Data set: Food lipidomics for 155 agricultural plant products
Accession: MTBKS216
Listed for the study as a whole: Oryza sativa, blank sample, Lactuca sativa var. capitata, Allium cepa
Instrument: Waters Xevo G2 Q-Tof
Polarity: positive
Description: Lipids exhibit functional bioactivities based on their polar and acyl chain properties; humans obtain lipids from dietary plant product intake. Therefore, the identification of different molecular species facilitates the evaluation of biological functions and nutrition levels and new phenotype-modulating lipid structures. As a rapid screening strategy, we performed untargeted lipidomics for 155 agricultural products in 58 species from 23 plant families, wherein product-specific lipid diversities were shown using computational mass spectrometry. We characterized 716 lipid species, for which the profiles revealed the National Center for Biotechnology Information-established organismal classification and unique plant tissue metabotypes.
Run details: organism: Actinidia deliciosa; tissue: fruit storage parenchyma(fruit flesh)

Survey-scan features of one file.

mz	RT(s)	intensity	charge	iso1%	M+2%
953.775	425	3.3e2	-	-	-
139.125	425	3.1e2	-	-	-
207.161	425	3.1e2	-	-	-
301.218	425	2.4e2	-	-	-
914.774	425	8.6e2	-	-	-
882.710	425	3.5e2	-	-	-
854.694	426	9.3e2	1	58	-
901.524	426	8.4e2	-	-	-
147.929	426	6.4e2	-	-	-
903.528	426	6.1e2	1	62	-
197.081	426	4.3e2	-	-	-
908.748	426	4.2e2	-	-	-
537.989	426	3.7e2	-	-	-
938.781	426	3.7e2	-	-	-
427.384	426	3.6e2	-	-	-
981.803	426	3.3e2	-	-	-
188.961	426	3.1e2	-	-	-
392.294	426	3.1e2	-	-	-
129.099	426	2.7e2	-	-	-
903.514	426	4.0e2	-	-	-
867.736	426	2.3e2	-	-	-
139.121	427	2.3e2	-	-	-
917.735	428	7.2e2	-	-	-
947.747	428	6.3e2	1	88	-
188.951	428	5.2e2	-	-	-
963.752	428	4.6e2	-	-	-
1009.812	428	4.5e2	-	-	-
971.800	428	3.5e2	-	-	-
892.191	430	9.5e2	-	-	-
895.008	430	7.0e2	-	-	-
921.767	430	6.7e2	-	-	-
169.129	430	5.3e2	-	-	-
1001.758	430	3.2e2	-	-	-
948.809	430	2.5e2	-	-	-
888.769	431	8.7e2	-	-	-
890.044	431	7.7e2	-	-	-
935.744	431	7.6e2	-	-	-
971.778	431	6.2e2	-	-	-
975.775	431	6.0e2	-	-	-
894.894	431	5.4e2	-	-	-
935.804	431	5.0e2	-	-	-
889.159	431	2.8e2	-	-	-
915.778	432	7.8e2	-	-	-
984.799	432	7.3e2	-	-	-
993.794	432	6.8e2	-	-	-
975.796	432	4.7e2	-	-	-
1004.793	432	4.0e2	1	88	-
978.785	433	1.0e3	1	56	45
945.759	433	5.6e2	-	-	-
992.788	433	5.6e2	-	-	-
913.635	433	4.0e2	1	37	-
149.925	433	3.8e2	-	-	-
921.777	434	7.9e2	-	-	-
149.933	434	6.3e2	-	-	-
714.512	434	4.6e2	-	-	-
900.735	434	3.3e2	-	-	-
853.702	436	7.0e2	-	-	-
913.673	436	5.1e2	-	-	-
854.725	436	3.2e2	-	-	-
716.520	436	2.4e2	-	-	-
170.131	437	7.5e2	-	-	-
915.798	437	5.9e2	-	-	-
956.796	437	4.5e2	-	-	-
190.958	438	5.9e2	-	-	-
129.103	438	4.5e2	-	-	-
183.143	438	4.3e2	-	-	-
786.598	438	3.3e2	-	-	-
872.573	438	2.8e2	-	-	-
338.338	439	6.6e2	-	-	-
949.771	439	2.9e2	-	-	-
171.153	439	2.3e2	-	-	-
114.090	439	3.5e2	-	-	-
391.286	440	8.4e2	-	-	-
945.781	440	7.8e2	-	-	-
111.091	440	5.8e2	-	-	-
149.023	440	5.6e2	-	-	-
873.685	440	5.4e2	-	-	-
1006.807	440	4.8e2	-	-	-
957.610	440	4.6e2	-	-	-
888.670	441	6.0e2	-	-	-
951.799	441	4.8e2	-	-	-
955.785	441	4.3e2	-	-	-
939.773	441	2.7e2	-	-	-
170.127	442	6.2e2	-	-	-
796.694	442	5.0e2	-	-	-
151.121	442	3.6e2	-	-	-
954.792	442	2.5e2	-	-	-
867.623	442	2.2e2	-	-	-
427.376	443	2.3e2	-	-	-
899.714	444	1.0e3	1	24	-
994.812	444	6.6e2	-	-	-
188.956	444	5.6e2	-	-	-
985.796	444	4.8e2	-	-	-
597.486	446	6.4e2	-	-	-
890.858	446	2.4e2	-	-	-
986.810	447	8.9e2	-	-	-
891.624	447	5.0e2	-	-	-
1048.867	447	4.1e2	-	-	-
1020.811	447	2.5e2	-	-	-
937.811	448	5.7e2	-	-	-
1004.810	448	3.1e2	-	-	-
967.779	450	9.5e2	1	53	-
973.796	450	6.5e2	-	-	-
896.854	450	4.3e2	-	-	-
151.125	450	3.6e2	-	-	-
965.759	450	2.8e2	-	-	-
1036.864	450	2.4e2	-	-	-
188.959	451	5.7e2	-	-	-
885.779	453	2.8e2	-	-	-
1021.832	453	2.4e2	-	-	-
1049.865	454	7.4e2	-	-	-
1006.826	454	6.8e2	-	-	-
992.816	454	4.5e2	-	-	-
714.517	454	4.2e2	-	-	-
183.148	456	2.8e2	-	-	-
942.773	460	1.0e3	1	60	-
155.119	460	3.2e2	-	-	-
979.814	461	5.3e2	-	-	-
971.813	461	3.5e2	-	-	-
872.568	461	3.5e2	-	-	-
955.812	461	2.3e2	-	-	-
982.815	464	8.4e2	-	-	-
987.818	464	7.4e2	-	-	-
916.711	464	3.0e2	-	-	-
968.784	465	9.1e2	-	-	-
147.928	467	9.6e2	-	-	-
952.756	467	7.1e2	-	-	-
997.814	467	3.5e2	-	-	-
917.679	467	3.3e2	-	-	-
976.826	469	7.4e2	-	-	-
891.734	469	7.2e2	-	-	-
1050.877	469	7.2e2	-	-	-
978.807	469	4.3e2	-	-	-
941.680	471	1.0e3	-	-	-
994.812	471	6.0e2	-	-	-
998.831	473	9.0e2	-	-	-
927.752	473	4.5e2	-	-	-
873.067	476	8.6e2	-	-	-
958.803	476	7.5e2	-	-	-
943.813	476	4.5e2	-	-	-
945.760	476	3.0e2	-	-	-
188.963	479	6.6e2	-	-	-
956.797	479	2.3e2	-	-	-
999.841	482	4.7e2	-	-	-
892.755	482	4.0e2	-	-	-
954.784	482	3.6e2	-	-	-
794.721	482	3.0e2	-	-	-
782.570	482	2.7e2	-	-	-
1128.314	484	7.6e2	-	-	-
897.239	484	7.3e2	-	-	-
977.856	484	5.4e2	-	-	-
941.849	484	4.4e2	-	-	-
953.826	486	9.9e2	-	-	-
998.856	486	9.6e2	-	-	-
169.134	486	7.4e2	-	-	-
149.934	486	7.4e2	-	-	-
985.812	486	7.4e2	-	-	-
992.837	486	5.6e2	-	-	-
982.830	486	4.8e2	-	-	-
928.727	486	4.1e2	-	-	-
1053.904	488	3.6e2	-	-	-
1041.878	488	3.0e2	-	-	-
391.288	490	4.1e2	-	-	-
190.957	494	5.6e2	-	-	-
796.741	494	3.9e2	-	-	-
868.744	494	3.8e2	-	-	-
930.808	496	5.8e2	-	-	-
898.179	496	3.6e2	-	-	-
870.765	496	3.3e2	-	-	-
149.927	498	7.0e2	-	-	-
1001.864	498	3.2e2	-	-	-
936.794	500	9.6e2	-	-	-
188.958	500	7.5e2	-	-	-
796.727	500	6.3e2	-	-	-
125.108	500	4.4e2	-	-	-
905.745	502	9.7e2	-	-	-
977.825	502	8.6e2	1	93	-
973.814	502	6.7e2	-	-	-
987.854	502	3.7e2	-	-	-
937.783	502	2.7e2	-	-	-
986.868	502	2.5e2	-	-	-
823.747	504	8.7e2	-	-	-
147.935	504	3.2e2	-	-	-
822.767	505	8.8e2	-	-	-
945.733	505	8.4e2	1	30	-
1041.891	505	7.8e2	1	44	-
712.482	505	4.4e2	-	-	-
1055.918	505	4.3e2	-	-	-
1040.859	506	8.3e2	-	-	-
981.817	506	4.6e2	-	-	-
1205.327	506	3.9e2	-	-	-
114.092	508	2.3e2	-	-	-
128.107	509	3.8e2	-	-	-
869.747	509	3.6e2	-	-	-
962.824	509	3.5e2	-	-	-
852.775	509	2.7e2	-	-	-
810.753	511	8.8e2	1	38	-
896.700	511	4.2e2	-	-	-
868.723	511	3.1e2	-	-	-
1006.866	512	6.3e2	-	-	-
